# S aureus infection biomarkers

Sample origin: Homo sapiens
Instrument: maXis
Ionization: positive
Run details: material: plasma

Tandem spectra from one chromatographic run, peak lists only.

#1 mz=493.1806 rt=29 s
{"msms": [[120.0788, 100], [166.0853, 25], [152.0715, 13], [121.0828, 11], [210.0468, 10], [131.0490, 5], [196.0323, 5], [167.0914, 4], [149.0202, 3], [244.0263, 3], [149.0635, 3], [211.0546, 3], [291.9742, 3], [315.0402, 2], [474.9787, 2]]}

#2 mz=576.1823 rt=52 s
{"msms": [[188.0688, 100], [196.0610, 84], [121.0276, 72], [205.0951, 13], [146.0566, 12], [122.0294, 11], [189.0759, 10], [197.0635, 7], [243.0410, 5], [147.0602, 5]]}

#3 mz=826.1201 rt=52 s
{"msms": [[622.0295, 100], [188.0695, 43], [623.0347, 15], [205.0976, 12], [189.0712, 7], [146.0600, 4], [540.0059, 3], [624.0390, 3], [227.0765, 2], [159.0924, 1]]}

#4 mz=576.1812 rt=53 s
{"msms": [[188.0692, 100], [121.0262, 43], [196.0588, 34], [189.0712, 16], [146.0582, 12], [197.0615, 8], [205.0981, 6], [261.0549, 5], [270.0283, 5], [122.0335, 4], [144.0793, 3]]}

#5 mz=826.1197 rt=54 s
{"msms": [[622.0294, 100], [188.0689, 50], [623.0288, 14], [205.0947, 11], [189.0721, 6], [540.0051, 3], [146.0563, 3], [624.0278, 2], [644.0076, 1], [159.0907, 1], [206.1011, 1]]}

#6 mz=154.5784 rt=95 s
{"msms": [[144.0653, 100], [128.0456, 93], [151.0172, 88], [143.0581, 57], [153.0149, 49], [127.0371, 40], [117.0552, 36], [132.0421, 32], [115.0527, 31], [116.0497, 28], [138.0110, 25], [142.0550, 25], [89.0387, 18], [134.0589, 17], [136.0026, 17], [152.0253, 16], [90.0420, 15], [150.0090, 15], [129.0547, 13], [113.9648, 12], [141.0585, 12], [145.0686, 12], [101.0208, 12], [84.0069, 11], [151.9805, 11], [139.0029, 11], [126.0279, 11], [112.0100, 11]]}

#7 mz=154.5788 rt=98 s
{"msms": [[144.0665, 100], [151.0176, 86], [128.0488, 65], [143.0610, 55], [117.0553, 35], [153.0157, 30], [138.0101, 28], [89.0382, 25], [127.0395, 19], [136.0083, 19], [129.0502, 19], [85.0399, 18], [116.0455, 15], [132.0469, 13], [145.0677, 12], [152.0223, 11], [134.0577, 11], [144.0366, 10], [142.0472, 10], [118.0561, 9], [78.0289, 8], [115.0512, 8], [101.0373, 8], [140.0047, 7], [141.0483, 7], [125.0069, 7]]}

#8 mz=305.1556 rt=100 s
{"msms": [[179.0356, 100], [305.1533, 79], [247.1005, 37], [130.1201, 19]]}

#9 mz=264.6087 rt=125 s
{"msms": [[145.0621, 100], [191.0688, 41], [165.0527, 16], [195.0284, 14], [194.0218, 12], [119.0457, 11], [226.1045, 10], [123.0447, 9], [115.0536, 8], [179.0352, 8], [107.0491, 7], [137.0581, 7], [149.0582, 7], [149.0148, 6], [196.0159, 5], [109.0604, 5], [218.8908, 5], [109.0251, 4], [189.0531, 4]]}

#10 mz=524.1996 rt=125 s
{"msms": [[247.0987, 100], [336.1831, 86], [158.1535, 26], [249.0953, 24], [338.1816, 24], [337.1882, 23], [248.0999, 13], [339.1762, 4], [166.0283, 3], [207.0194, 3], [159.1525, 3], [164.0249, 3]]}

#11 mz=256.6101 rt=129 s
{"msms": [[247.0979, 100], [179.0347, 68], [191.0358, 50], [249.0964, 39], [158.1522, 23], [102.0892, 21], [181.0304, 17], [248.1003, 17], [205.0560, 17], [156.0684, 10], [180.0321, 10], [98.9841, 9], [207.0495, 9], [192.0370, 9], [113.0195, 8], [164.0220, 6], [250.0984, 6], [178.0259, 6], [190.0373, 5], [155.0628, 5], [193.0334, 5], [101.0198, 4], [144.0635, 4], [219.0677, 4], [85.0290, 4], [165.0253, 3], [208.0522, 3], [98.0918, 3], [177.0317, 3]]}

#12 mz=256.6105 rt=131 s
{"msms": [[247.0983, 100], [179.0355, 61], [249.0946, 43], [191.0359, 39], [158.1530, 23], [181.0313, 22], [248.1019, 17], [193.0332, 13], [102.0900, 12], [205.0506, 9], [156.0659, 9], [207.0495, 9], [250.0976, 7], [113.0212, 6], [180.0379, 5], [178.0296, 4], [164.0236, 4], [158.1244, 3], [203.0326, 3], [195.0092, 3], [192.0415, 3], [204.0421, 3], [131.0308, 2], [155.0593, 2], [159.1581, 2], [101.0181, 2], [144.0678, 2], [182.0325, 2], [194.0352, 2], [95.0143, 2], [85.0292, 2], [114.0163, 2], [112.1074, 1], [114.1298, 1], [190.9910, 1], [98.0987, 1]]}

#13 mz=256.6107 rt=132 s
{"msms": [[247.0990, 100], [179.0360, 50], [249.0956, 34], [191.0352, 28], [181.0325, 17], [158.1518, 17], [248.1022, 16], [205.0509, 12], [102.0895, 10], [193.0339, 9], [113.0221, 6], [156.0671, 5], [180.0367, 5], [192.0363, 5], [178.0282, 4], [195.0075, 4], [85.0266, 4], [207.0456, 3], [164.0247, 3], [250.0981, 3], [144.0673, 3], [155.0583, 2], [112.1116, 2], [206.0576, 2], [159.1559, 2], [182.0329, 2], [166.0252, 2], [224.0335, 1], [194.0338, 1], [157.0688, 1], [141.0159, 1], [203.0365, 1], [101.0214, 1]]}

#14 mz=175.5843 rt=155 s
{"msms": [[144.0651, 100], [85.0408, 75], [143.0588, 57], [155.0581, 53], [98.0933, 52], [169.0719, 50], [162.0082, 45], [117.0560, 40], [128.0471, 35], [160.0390, 35], [170.0830, 31], [151.0145, 31], [166.9955, 28], [138.0081, 26], [164.0063, 25], [84.9619, 20], [168.0679, 17], [164.0241, 17], [156.0618, 16], [129.0533, 15], [90.9045, 15], [130.0647, 15], [132.0787, 14], [116.0478, 14], [165.0163, 13], [137.0109, 13]]}

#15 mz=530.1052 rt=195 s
{"msms": [[354.0707, 100], [170.0244, 32], [138.0531, 29], [355.0715, 17], [185.0513, 16], [110.0584, 13], [126.0522, 10], [356.0625, 9], [321.0924, 7], [308.1743, 6], [221.1065, 5], [217.0807, 5], [108.0414, 4], [139.0574, 4], [306.0701, 3], [320.0757, 3], [156.0634, 3], [222.1066, 3], [247.1201, 3], [171.0296, 3], [189.0848, 2], [322.0896, 2], [199.0673, 2], [231.0339, 2], [181.0486, 2], [352.1592, 2], [173.0906, 2], [185.0204, 2], [356.1229, 2], [318.0967, 2], [253.0876, 1], [86.0953, 1], [355.0129, 1], [113.0211, 1], [201.1245, 1], [226.1681, 1]]}

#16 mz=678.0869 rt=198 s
{"msms": [[136.0733, 100], [274.0911, 93], [299.1361, 67], [144.0650, 46], [327.1327, 42], [197.0433, 40], [186.0795, 38], [129.0998, 36], [138.0546, 34], [167.0313, 30], [226.1535, 29], [126.0551, 24], [256.0801, 23], [204.0832, 22], [292.0988, 20], [214.0682, 19], [196.0616, 16], [200.1409, 16], [215.0520, 15], [121.0307, 13], [232.0826, 13], [179.0350, 13], [275.0971, 12], [249.1610, 12], [299.1706, 12], [110.0680, 11], [238.0703, 11], [227.1015, 11], [367.1967, 11], [151.0397, 11], [96.0435, 11], [440.2126, 10], [242.1436, 10], [182.0444, 10], [300.1443, 10], [370.2078, 9]]}

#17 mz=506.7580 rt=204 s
{"msms": [[129.1010, 100], [226.1177, 32], [213.0853, 21], [244.1293, 20], [215.1366, 20], [240.1325, 17], [209.0889, 14], [216.1358, 11], [84.0800, 9], [198.1220, 9], [104.0489, 9], [102.0508, 9], [344.1235, 9], [173.0886, 8], [185.0905, 8], [120.0807, 8], [197.1280, 8], [201.0811, 7], [130.1043, 7], [260.1951, 7], [184.1071, 6], [243.1694, 5], [478.2301, 5], [180.1111, 5], [391.1962, 4], [84.0402, 4], [171.1107, 4], [227.1202, 4], [130.0497, 4], [170.1232, 4], [243.1289, 4], [225.1196, 4], [313.1468, 4], [241.1376, 4], [155.0785, 3], [254.1125, 3]]}

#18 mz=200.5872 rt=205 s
{"msms": [[196.0744, 100], [178.0634, 83], [198.0358, 42], [113.1052, 33], [177.0557, 28], [169.0630, 26], [199.0419, 21], [179.0595, 20], [154.0635, 17], [197.0763, 13], [151.0523, 12], [197.0296, 11], [171.0243, 10], [167.0718, 9], [155.0640, 6], [166.0605, 6], [170.0647, 5], [114.1108, 5], [84.0789, 4], [152.0574, 3], [127.0504, 3], [150.0454, 3], [180.0672, 2], [196.0302, 2], [174.0298, 2], [178.0220, 2], [168.0742, 2], [172.0187, 2], [107.9961, 2], [139.0517, 2], [103.0521, 2], [192.0773, 1], [156.0673, 1], [135.9935, 1], [128.0524, 1], [176.0490, 1]]}

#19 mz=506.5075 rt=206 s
{"msms": [[129.1009, 100], [213.0837, 35], [226.1194, 24], [215.1361, 17], [130.1038, 17], [216.1324, 15], [244.1297, 10], [201.0834, 9], [268.1338, 9], [129.0702, 8], [247.0746, 8], [84.0793, 8], [198.1255, 8], [197.1258, 7], [104.0507, 7], [110.0983, 7], [240.1304, 6], [331.1608, 6], [373.1847, 6], [243.1323, 6], [120.0778, 6], [184.1082, 6], [344.1260, 6], [222.1228, 5], [439.1966, 5], [214.0850, 5], [502.2378, 5], [196.1034, 5], [175.0602, 5], [209.0889, 5], [337.1561, 5], [227.1266, 5], [185.0908, 5], [327.1259, 5], [180.1142, 4], [249.0680, 4]]}

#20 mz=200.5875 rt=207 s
{"msms": [[196.0739, 100], [178.0630, 73], [198.0361, 59], [179.0624, 28], [151.0525, 27], [169.0627, 26], [177.0573, 26], [154.0636, 21], [197.0787, 19], [197.0294, 14], [199.0406, 13], [113.1043, 11], [155.0478, 11], [170.0673, 9], [167.0677, 7], [128.0505, 7], [139.0521, 6], [84.0777, 6], [127.0541, 6], [188.0396, 5], [155.0694, 4], [168.0769, 4]]}

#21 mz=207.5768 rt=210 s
{"msms": [[196.0747, 100], [178.0630, 65], [198.0350, 46], [113.1046, 40], [151.0510, 23], [154.0636, 19], [169.0678, 19], [177.0574, 18], [179.0627, 15], [197.0271, 14], [199.0406, 13], [171.0261, 12], [197.0776, 11], [167.0682, 9], [166.0621, 5], [200.0358, 5], [170.0714, 5], [183.0300, 4], [155.0485, 4], [173.0225, 4], [180.0766, 4], [150.9828, 4]]}

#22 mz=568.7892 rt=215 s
{"msms": [[263.1382, 100], [542.3033, 91], [110.0690, 78], [213.0869, 77], [227.1115, 40], [244.1400, 38], [127.0849, 37], [155.0813, 34], [185.0911, 34], [310.1400, 26], [372.2018, 25], [492.2144, 24], [228.1170, 22], [264.1425, 21], [543.3071, 20], [421.1753, 20], [464.2204, 20], [514.3026, 18], [355.1715, 17], [209.1029, 17], [367.1607, 15], [372.1726, 15], [280.1400, 15], [352.1235, 14], [457.2889, 14], [381.2164, 13], [252.1348, 13], [235.1140, 12], [485.2732, 12], [273.1344, 12], [312.1502, 11], [162.1027, 11], [542.2557, 11], [324.1322, 11], [466.2282, 10], [409.2093, 10]]}

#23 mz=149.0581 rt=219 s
{"msms": [[139.0534, 100], [140.0505, 18], [106.0376, 5], [115.0525, 5], [127.0570, 5]]}

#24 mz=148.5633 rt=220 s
{"msms": [[139.0523, 100], [140.0557, 22], [137.0376, 7], [113.0335, 7], [115.0514, 5], [85.0761, 4], [141.0541, 3]]}

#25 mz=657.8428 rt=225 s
{"msms": [[263.1374, 100], [110.0698, 53], [129.0997, 40], [155.0792, 35], [127.0846, 29], [213.0869, 26], [310.1411, 25], [492.2228, 20], [197.1647, 16], [350.1434, 16], [421.1804, 15], [264.1374, 15], [381.2149, 15], [157.0969, 15], [629.3246, 12], [382.1867, 11], [235.1197, 11], [367.1606, 11], [464.2119, 11], [252.1337, 11], [655.2778, 10], [443.2057, 10], [238.1559, 10], [273.1358, 10], [395.1762, 10], [201.1215, 9], [136.0755, 8], [409.2038, 8], [312.1510, 8], [600.3479, 8], [214.0871, 8], [621.2933, 7], [352.1229, 7], [331.1652, 6], [446.2051, 6], [656.2756, 6]]}

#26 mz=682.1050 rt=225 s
{"msms": [[263.1375, 100], [155.0805, 83], [110.0687, 37], [310.1389, 34], [254.1509, 32], [127.0844, 26], [213.0862, 24], [492.2212, 20], [350.1428, 20], [464.2200, 19], [655.2825, 17], [226.1541, 17], [264.1396, 14], [367.1602, 13], [382.1932, 10], [443.1990, 10], [395.1602, 10], [409.2054, 9], [367.2278, 9], [312.1519, 9], [156.0810, 9], [400.2001, 8], [622.0291, 8], [372.1627, 7], [418.2079, 7], [656.2949, 7], [555.2875, 7], [423.1607, 7], [563.2853, 7], [421.1835, 6], [185.0902, 6], [284.0966, 6], [527.7386, 6], [415.2113, 6], [581.2513, 6], [273.1310, 6]]}

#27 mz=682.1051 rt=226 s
{"msms": [[263.1373, 100], [155.0800, 83], [110.0705, 50], [310.1371, 44], [254.1467, 36], [127.0851, 31], [464.2118, 26], [226.1518, 23], [264.1397, 21], [350.1416, 18], [492.2242, 18], [443.1976, 15], [252.1292, 14], [213.0879, 14], [367.1621, 13], [381.2139, 12], [622.0278, 12], [421.1768, 11], [563.2809, 11], [253.0899, 9], [136.0743, 9], [409.2030, 8], [466.2275, 8], [209.1028, 8], [627.2865, 8], [655.2916, 8], [235.1214, 8], [634.2814, 7], [352.1198, 7], [415.1919, 7], [400.1901, 7], [181.1071, 7], [423.1626, 7], [311.1450, 6], [372.1688, 6], [212.1428, 6]]}

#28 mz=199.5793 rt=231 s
{"msms": [[139.0522, 100], [183.0230, 83], [113.1050, 55], [177.0548, 44], [178.0614, 43], [196.0742, 31], [184.0240, 23], [187.0186, 21], [198.0360, 18], [179.0650, 15], [166.0636, 14], [140.0513, 12], [166.0179, 12], [159.0276, 11], [115.0520, 9], [182.0137, 8], [185.0217, 7], [151.0422, 7], [194.0801, 7], [186.0161, 6], [114.1137, 6], [152.0622, 6], [165.0102, 5], [122.0547, 5], [113.0316, 5], [155.0471, 5], [158.0214, 5], [193.0962, 5], [109.0641, 4], [84.0776, 4], [113.0842, 4]]}

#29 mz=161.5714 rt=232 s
{"msms": [[139.0526, 100], [140.0529, 19], [113.0333, 12], [113.1086, 10], [138.0440, 8], [150.0427, 8], [109.0106, 8], [160.0145, 8], [96.9563, 7], [151.0544, 7]]}

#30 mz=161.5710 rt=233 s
{"msms": [[139.0532, 100], [140.0497, 21], [151.0491, 11], [113.0310, 7], [113.1058, 6], [115.0551, 5], [150.0423, 5], [87.0262, 4], [152.0619, 4], [141.0626, 4], [159.0103, 4], [96.0814, 3], [107.9988, 3], [103.0871, 3]]}

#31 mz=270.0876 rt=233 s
{"msms": [[138.9940, 100], [198.0308, 76], [146.0598, 47], [162.0096, 40], [200.0305, 25], [180.0213, 22], [140.9909, 19], [145.0510, 17], [138.0066, 14], [117.0557, 13], [164.0070, 12], [152.0276, 12], [162.0513, 11], [163.0616, 11], [199.0313, 9], [125.0151, 9], [137.0154, 8], [181.0262, 7], [183.0235, 7], [182.0146, 7], [86.0171, 7], [153.0291, 6], [116.0483, 6], [156.0208, 6], [197.9933, 5], [158.0163, 5], [128.0282, 5], [142.1476, 4], [155.0231, 4], [163.0177, 4]]}

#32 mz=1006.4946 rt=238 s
{"msms": [[1006.4956, 100], [263.1381, 85], [808.8797, 47], [809.3795, 46], [395.2287, 37], [367.2307, 33], [464.2138, 27], [809.8875, 22], [731.8414, 21], [732.3425, 19], [563.2824, 18], [155.0805, 17], [110.0695, 16], [549.3049, 12], [264.1400, 12], [400.1993, 12], [810.3795, 11], [409.2063, 11], [418.2083, 11], [792.3497, 10], [677.8142, 9], [875.4237, 9], [678.3148, 8], [396.2284, 7], [663.8186, 7], [310.1375, 7], [368.2375, 7], [732.8426, 7], [143.1153, 7], [401.2022, 6], [600.7751, 6], [564.2806, 6], [465.2169, 6], [446.1996, 6], [252.1312, 6], [874.9178, 6]]}

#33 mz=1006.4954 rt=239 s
{"msms": [[263.1384, 100], [1006.4929, 68], [809.3842, 41], [395.2296, 40], [808.8820, 39], [367.2348, 38], [464.2130, 25], [731.8409, 22], [110.0688, 20], [155.0810, 18], [400.1981, 18], [809.8831, 17], [732.3422, 17], [563.2816, 17], [418.2053, 15], [264.1418, 14], [409.2092, 13], [310.1361, 12], [143.1156, 11], [678.3210, 11], [368.2336, 10], [792.3466, 10], [549.3053, 10], [677.8130, 9], [564.2883, 8], [86.0960, 8], [396.2302, 8], [466.2274, 7], [252.1328, 7], [875.4311, 7], [382.1860, 7], [301.1274, 7], [465.2150, 6], [732.8461, 6], [225.1237, 6], [381.2137, 6]]}

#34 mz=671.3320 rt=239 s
{"msms": [[263.1372, 100], [155.0802, 47], [110.0682, 36], [213.0843, 29], [310.1365, 26], [225.1237, 26], [492.2192, 20], [367.2345, 19], [143.1169, 17], [264.1393, 17], [197.1260, 17], [127.0846, 16], [235.1180, 13], [464.2180, 13], [367.1619, 11], [418.2122, 11], [282.1460, 11], [311.1451, 10], [312.1563, 10], [352.1281, 9], [415.2103, 9], [382.1896, 9], [400.1953, 9], [563.2801, 8], [209.1071, 8], [466.2307, 8], [443.1897, 8], [655.2851, 7], [350.1431, 7], [409.2145, 7], [627.2864, 7], [381.2172, 7], [252.1339, 6], [634.3068, 6], [372.1694, 6], [86.0930, 6]]}

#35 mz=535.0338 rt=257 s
{"msms": [[302.9882, 100], [348.9722, 54], [188.0736, 31], [293.9568, 15], [303.9967, 14], [349.9799, 12], [319.9898, 12], [301.9774, 9], [278.9819, 8], [304.9826, 6], [187.0591, 5], [294.9601, 5], [346.9833, 5], [535.0386, 5], [183.9545, 5], [347.9742, 5], [344.0066, 4], [137.0851, 4], [137.0611, 4]]}

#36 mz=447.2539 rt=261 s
{"msms": [[447.2515, 100], [387.2332, 18], [388.2366, 9], [135.1206, 7], [389.2369, 5]]}

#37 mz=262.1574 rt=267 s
{"msms": [[215.0834, 100], [216.0908, 83], [191.0834, 37], [217.0963, 19], [203.0874, 16], [205.1012, 15], [231.1201, 13], [204.0877, 12], [229.0941, 11], [153.0714, 10], [192.0887, 9], [190.0731, 8], [228.0902, 7], [115.0562, 6], [154.0707, 4], [202.0619, 4], [178.0789, 3], [81.9571, 3], [230.1043, 3], [143.0124, 3], [165.0714, 3], [114.9210, 3]]}

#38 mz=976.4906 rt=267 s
{"msms": [[339.2004, 100], [852.3705, 67], [514.1771, 53], [284.1224, 40], [228.1713, 33], [213.0868, 32], [853.3764, 30], [636.3643, 28], [277.1167, 24], [187.0729, 21], [352.1509, 21], [249.1230, 21], [443.1406, 21], [452.2881, 19], [340.2090, 18], [803.4364, 17], [622.3202, 16], [535.3206, 15], [261.1584, 14], [183.1499, 14], [515.1893, 12], [425.1323, 12], [120.0774, 11], [390.2024, 10], [410.2316, 10], [569.2535, 10], [749.4400, 10], [242.1526, 9], [233.1649, 9], [637.3824, 9], [619.3514, 9], [230.1056, 9], [905.4800, 8], [724.3049, 8], [486.1756, 8], [211.1397, 8]]}

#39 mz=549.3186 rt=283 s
{"msms": [[549.3214, 100], [489.3018, 28], [357.2467, 8], [402.7243, 7], [201.1335, 7], [86.0976, 5]]}

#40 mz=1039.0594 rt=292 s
{"msms": [[343.2066, 100], [328.2229, 46], [215.1371, 34], [344.2030, 20], [187.1385, 16], [272.1684, 15], [376.1859, 11], [245.1258, 10], [213.1642, 10], [254.1624, 9], [574.3712, 9], [358.2180, 9], [240.0951, 8], [399.2963, 8], [187.1089, 8], [427.2919, 7], [655.4153, 7], [228.1329, 7], [257.1270, 7], [354.1815, 7], [326.1774, 7], [604.3322, 6], [417.2156, 6], [358.1635, 6], [359.2059, 6], [277.1188, 6], [606.3825, 6], [632.3096, 6], [590.2216, 5], [216.1358, 5]]}
